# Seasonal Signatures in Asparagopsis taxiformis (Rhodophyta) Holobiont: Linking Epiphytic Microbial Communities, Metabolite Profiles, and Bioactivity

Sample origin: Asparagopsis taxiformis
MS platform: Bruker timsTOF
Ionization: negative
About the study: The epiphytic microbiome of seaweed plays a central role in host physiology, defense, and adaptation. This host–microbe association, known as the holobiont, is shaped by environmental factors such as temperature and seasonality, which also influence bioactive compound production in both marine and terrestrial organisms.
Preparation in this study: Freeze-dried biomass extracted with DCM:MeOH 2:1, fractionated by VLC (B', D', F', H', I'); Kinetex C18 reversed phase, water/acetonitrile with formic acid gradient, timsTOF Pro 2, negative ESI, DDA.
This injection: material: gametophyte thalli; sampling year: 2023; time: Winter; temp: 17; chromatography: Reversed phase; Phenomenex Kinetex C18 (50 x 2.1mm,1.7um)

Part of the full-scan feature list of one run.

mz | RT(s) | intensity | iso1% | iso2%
515.2818 | 646 | 2.4e3 | - | -
669.6049 | 646 | 2.0e3 | - | -
198.8401 | 646 | 1.7e3 | - | -
591.3374 | 646 | 1.7e3 | - | -
749.5431 | 646 | 1.6e3 | - | -
537.3971 | 648 | 2.8e3 | - | -
746.3468 | 648 | 2.0e3 | - | -
647.3072 | 648 | 2.0e3 | - | -
707.5802 | 648 | 1.9e3 | - | -
943.4397 | 648 | 1.9e3 | - | -
941.4408 | 648 | 1.7e3 | - | -
174.0774 | 648 | 1.6e3 | - | -
743.4493 | 650 | 3.8e3 | - | -
172.9583 | 650 | 3.5e3 | - | -
719.7129 | 650 | 3.3e3 | - | -
719.6757 | 650 | 3.1e3 | 58 | -
719.0423 | 650 | 3.1e3 | - | -
680.6202 | 650 | 3.0e3 | 50 | -
718.7942 | 650 | 2.9e3 | - | -
719.8953 | 650 | 2.7e3 | - | -
719.9466 | 650 | 2.6e3 | - | -
443.1420 | 650 | 2.4e3 | - | -
363.1852 | 650 | 2.3e3 | - | -
1211.7554 | 650 | 2.3e3 | - | -
844.2787 | 650 | 2.2e3 | - | -
683.4220 | 650 | 1.9e3 | - | -
144.9649 | 650 | 1.9e3 | - | -
477.3878 | 650 | 1.8e3 | - | -
433.2635 | 650 | 1.8e3 | - | -
720.4995 | 650 | 1.7e3 | - | -
446.2422 | 650 | 1.4e3 | - | -
723.4979 | 652 | 3.8e3 | 55 | -
808.3015 | 652 | 3.7e3 | - | -
717.6108 | 652 | 3.5e3 | - | -
719.6885 | 652 | 3.5e3 | 52 | -
718.7238 | 652 | 3.4e3 | 78 | -
718.8970 | 652 | 3.4e3 | - | -
719.4845 | 652 | 3.4e3 | 78 | -
718.9605 | 652 | 3.2e3 | - | -
527.4476 | 652 | 3.2e3 | - | -
810.3010 | 652 | 3.1e3 | - | -
585.3637 | 652 | 3.0e3 | - | -
718.7615 | 652 | 3.0e3 | - | -
718.8289 | 652 | 3.0e3 | - | -
718.6595 | 652 | 3.0e3 | 101 | -
846.2767 | 652 | 2.9e3 | - | -
669.4111 | 652 | 2.9e3 | - | -
365.2190 | 652 | 2.8e3 | - | -
311.1177 | 652 | 2.7e3 | - | -
367.1626 | 652 | 2.6e3 | - | -
953.4179 | 652 | 2.5e3 | - | -
320.9986 | 652 | 2.3e3 | - | -
720.1207 | 652 | 2.3e3 | - | -
502.4199 | 652 | 2.0e3 | - | -
555.3096 | 652 | 1.9e3 | - | -
691.5206 | 652 | 1.9e3 | - | -
955.4182 | 652 | 1.9e3 | - | -
987.3877 | 652 | 1.8e3 | - | -
1017.4025 | 652 | 1.7e3 | - | -
779.5067 | 652 | 1.6e3 | - | -
625.3996 | 652 | 1.6e3 | - | -
657.3363 | 652 | 1.6e3 | - | -
548.4248 | 654 | 3.6e3 | - | -
963.4464 | 654 | 3.4e3 | 51 | -
719.5915 | 654 | 3.3e3 | - | -
103.0038 | 654 | 3.0e3 | - | -
845.6372 | 654 | 3.0e3 | 77 | -
719.7775 | 654 | 3.0e3 | - | -
718.5309 | 654 | 2.7e3 | 128 | -
481.3027 | 654 | 2.4e3 | - | -
755.5670 | 654 | 2.4e3 | - | -
718.4842 | 654 | 2.3e3 | - | -
727.4168 | 654 | 2.2e3 | - | -
717.5752 | 654 | 2.2e3 | - | -
755.5284 | 654 | 2.1e3 | - | -
726.6261 | 654 | 2.1e3 | - | -
618.2816 | 654 | 2.0e3 | - | -
757.5241 | 654 | 1.8e3 | - | -
755.4267 | 654 | 1.8e3 | - | -
455.2710 | 654 | 1.8e3 | - | -
704.8376 | 654 | 1.7e3 | - | -
779.5744 | 654 | 1.6e3 | - | -
553.3123 | 654 | 1.6e3 | - | -
121.0297 | 654 | 1.5e3 | - | -
807.4828 | 655 | 3.9e3 | - | -
539.3268 | 655 | 3.8e3 | 43 | -
875.5926 | 655 | 3.8e3 | - | -
719.1102 | 655 | 3.1e3 | 113 | -
237.0988 | 655 | 2.3e3 | - | -
731.4408 | 655 | 2.2e3 | - | -
596.3778 | 655 | 2.1e3 | - | -
765.5570 | 655 | 2.0e3 | - | -
531.3736 | 655 | 2.0e3 | - | -
253.0941 | 655 | 1.7e3 | - | -
469.2875 | 655 | 1.7e3 | - | -
740.6412 | 655 | 1.5e3 | - | -
421.2820 | 655 | 1.5e3 | - | -
747.5443 | 655 | 1.4e3 | - | -
466.0339 | 657 | 3.0e3 | - | -
715.4191 | 657 | 3.0e3 | - | -
485.2718 | 657 | 2.9e3 | - | -
939.4564 | 657 | 2.6e3 | - | -
284.2621 | 657 | 2.6e3 | - | -
383.1752 | 657 | 2.5e3 | - | -
709.4894 | 657 | 2.4e3 | - | -
710.2662 | 657 | 2.3e3 | - | -
425.1860 | 657 | 2.2e3 | - | -
189.8743 | 657 | 1.9e3 | - | -
569.2835 | 657 | 1.7e3 | - | -
487.2692 | 657 | 1.5e3 | - | -
127.0016 | 657 | 1.5e3 | - | -
788.6730 | 659 | 3.5e3 | - | -
290.7763 | 659 | 2.0e3 | - | -
759.5088 | 659 | 1.9e3 | 69 | -
511.2611 | 659 | 1.6e3 | - | -
332.2893 | 659 | 1.6e3 | - | -
614.3585 | 659 | 1.5e3 | - | -
101.9338 | 661 | 2.8e3 | - | -
873.5039 | 661 | 1.9e3 | - | -
211.9218 | 661 | 1.5e3 | - | -
526.3137 | 661 | 1.3e3 | - | -
403.3249 | 663 | 3.5e3 | - | -
871.4578 | 663 | 3.3e3 | - | -
873.4565 | 663 | 2.9e3 | 61 | -
735.5274 | 663 | 2.4e3 | - | -
141.0171 | 663 | 2.1e3 | - | -
198.8397 | 663 | 1.8e3 | - | -
673.5088 | 664 | 3.6e3 | - | -
357.3201 | 664 | 2.7e3 | - | -
645.5133 | 664 | 1.9e3 | - | -
855.5460 | 666 | 3.2e3 | - | -
841.5315 | 666 | 2.8e3 | - | -
332.7291 | 666 | 1.8e3 | - | -
334.7269 | 666 | 1.7e3 | - | -
461.3499 | 666 | 1.5e3 | - | -
591.4641 | 666 | 1.2e3 | - | -
236.1064 | 666 | 1.1e3 | - | -
411.3848 | 667 | 3.9e3 | - | -
759.6181 | 667 | 2.9e3 | 69 | -
757.4666 | 667 | 1.8e3 | - | -
903.6116 | 667 | 1.5e3 | - | -
564.3454 | 669 | 3.3e3 | - | -
1019.3709 | 669 | 2.8e3 | 50 | 74
353.3428 | 669 | 2.7e3 | - | -
114.9492 | 669 | 2.4e3 | - | -
302.9883 | 669 | 2.3e3 | - | -
965.4485 | 669 | 2.1e3 | - | -
983.3939 | 669 | 1.8e3 | - | -
691.5803 | 671 | 3.9e3 | - | -
556.4588 | 671 | 3.5e3 | 43 | -
616.4796 | 671 | 2.9e3 | - | -
602.4642 | 671 | 2.9e3 | - | -
320.9985 | 671 | 2.6e3 | - | -
316.7398 | 671 | 1.5e3 | - | -
239.0940 | 671 | 1.4e3 | - | -
692.3775 | 671 | 1.4e3 | - | -
717.5753 | 671 | 1.2e3 | - | -
725.4523 | 673 | 1.5e3 | - | -
137.8919 | 675 | 1.8e3 | - | -
825.4563 | 676 | 2.5e3 | - | -
823.4568 | 676 | 2.2e3 | - | -
851.5522 | 678 | 2.3e3 | 62 | -
837.5370 | 678 | 2.2e3 | - | -
556.3019 | 679 | 3.5e3 | - | -
391.0217 | 679 | 3.0e3 | - | -
332.2969 | 679 | 2.1e3 | - | -
305.0038 | 679 | 2.0e3 | - | -
666.3028 | 679 | 2.0e3 | - | -
671.4279 | 681 | 2.2e3 | - | -
536.2950 | 681 | 1.9e3 | - | -
680.3775 | 681 | 1.4e3 | - | -
298.2393 | 682 | 2.9e3 | - | -
215.8381 | 682 | 1.2e3 | - | -
217.8537 | 683 | 1.2e3 | - | -
695.4281 | 684 | 2.9e3 | 52 | -
674.2884 | 687 | 2.2e3 | - | -
328.2863 | 688 | 2.1e3 | - | -
197.9020 | 688 | 1.3e3 | - | -
937.5898 | 690 | 3.5e3 | 63 | -
973.5663 | 690 | 3.3e3 | 58 | 48
239.9119 | 695 | 1.6e3 | - | -
316.8899 | 696 | 1.5e3 | - | -
356.8484 | 697 | 2.9e3 | - | -
376.8564 | 697 | 2.5e3 | - | -
237.9159 | 697 | 2.3e3 | - | -
156.9436 | 697 | 1.7e3 | - | -
174.8409 | 697 | 1.6e3 | - | -
154.9477 | 699 | 2.6e3 | - | -
298.8794 | 699 | 2.6e3 | - | -
378.8524 | 699 | 2.2e3 | - | -
170.8453 | 699 | 1.2e3 | - | -
201.8933 | 700 | 3.5e3 | - | -
100.9680 | 700 | 2.6e3 | - | -
119.9244 | 700 | 2.3e3 | - | -
300.8753 | 700 | 1.9e3 | - | -
360.8401 | 700 | 1.6e3 | - | -
174.9543 | 700 | 1.6e3 | - | -
436.8216 | 702 | 3.3e3 | - | -
320.8818 | 702 | 3.2e3 | - | -
240.9085 | 702 | 3.2e3 | - | -
